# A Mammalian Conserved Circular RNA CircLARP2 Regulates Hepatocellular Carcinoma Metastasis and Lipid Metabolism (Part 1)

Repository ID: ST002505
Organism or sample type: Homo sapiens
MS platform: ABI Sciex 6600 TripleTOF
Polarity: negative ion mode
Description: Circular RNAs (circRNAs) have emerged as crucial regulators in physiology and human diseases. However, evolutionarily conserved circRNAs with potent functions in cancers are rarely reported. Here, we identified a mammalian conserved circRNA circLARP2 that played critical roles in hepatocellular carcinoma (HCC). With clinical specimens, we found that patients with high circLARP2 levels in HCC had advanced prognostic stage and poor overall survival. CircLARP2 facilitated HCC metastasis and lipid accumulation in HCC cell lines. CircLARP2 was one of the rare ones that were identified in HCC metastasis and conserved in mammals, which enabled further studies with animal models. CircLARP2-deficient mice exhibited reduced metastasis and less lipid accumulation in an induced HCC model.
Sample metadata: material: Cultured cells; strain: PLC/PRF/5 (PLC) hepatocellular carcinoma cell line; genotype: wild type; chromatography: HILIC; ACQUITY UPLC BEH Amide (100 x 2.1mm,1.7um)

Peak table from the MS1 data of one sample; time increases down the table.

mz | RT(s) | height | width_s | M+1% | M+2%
1543.0879 | 756 | 1.1e5 | 4 | - | -
873.4869 | 756 | 1.1e5 | 6 | - | -
1510.1430 | 756 | 1.1e5 | 6 | - | -
743.5821 | 756 | 1.0e5 | 7 | - | -
845.6832 | 757 | 9.4e5 | 7 | - | -
846.5679 | 757 | 2.9e5 | 5 | 50 | -
281.2494 | 757 | 2.1e5 | 10 | - | -
693.5821 | 757 | 1.4e5 | 4 | - | -
791.5604 | 757 | 1.3e5 | 7 | - | -
339.2011 | 757 | 1.1e5 | 8 | - | -
814.6441 | 758 | 1.0e6 | 6 | 59 | 14
846.6806 | 758 | 1.0e6 | 7 | 37 | -
676.5913 | 758 | 9.6e5 | 7 | 56 | -
1369.8627 | 758 | 9.5e5 | 7 | 73 | 35
1006.7002 | 758 | 8.1e5 | 5 | 55 | 50
1033.7196 | 758 | 2.6e5 | 5 | - | -
1152.7039 | 758 | 2.3e5 | 5 | - | -
768.6395 | 758 | 2.3e5 | 5 | 65 | -
1768.2791 | 758 | 2.2e5 | 4 | - | -
1146.6895 | 758 | 1.9e5 | 4 | - | -
785.6590 | 758 | 1.5e5 | 8 | - | -
1039.7160 | 758 | 1.3e5 | 4 | - | -
1609.2286 | 759 | 3.8e5 | 5 | 108 | -
1324.8598 | 759 | 1.8e5 | 7 | - | -
1221.8229 | 759 | 1.8e5 | 5 | - | -
820.6689 | 759 | 1.7e5 | 6 | - | -
1101.6919 | 759 | 1.2e5 | 4 | - | -
806.6334 | 760 | 7.4e5 | 9 | 62 | -
801.6681 | 760 | 1.8e5 | 9 | - | -
906.6621 | 760 | 1.6e5 | 7 | - | -
705.5671 | 761 | 4.9e5 | 10 | 23 | -
928.6761 | 761 | 2.8e5 | 11 | - | -
834.6258 | 762 | 9.5e5 | 9 | 49 | -
858.1246 | 762 | 9.3e5 | 6 | 59 | -
987.6368 | 762 | 8.8e5 | 12 | 63 | -
857.2064 | 762 | 8.7e5 | 8 | - | -
1750.8877 | 762 | 4.0e5 | 4 | - | -
613.5062 | 762 | 4.0e5 | 7 | - | -
941.6389 | 762 | 2.8e5 | 10 | - | -
1738.3474 | 763 | 6.8e5 | 9 | 127 | 65
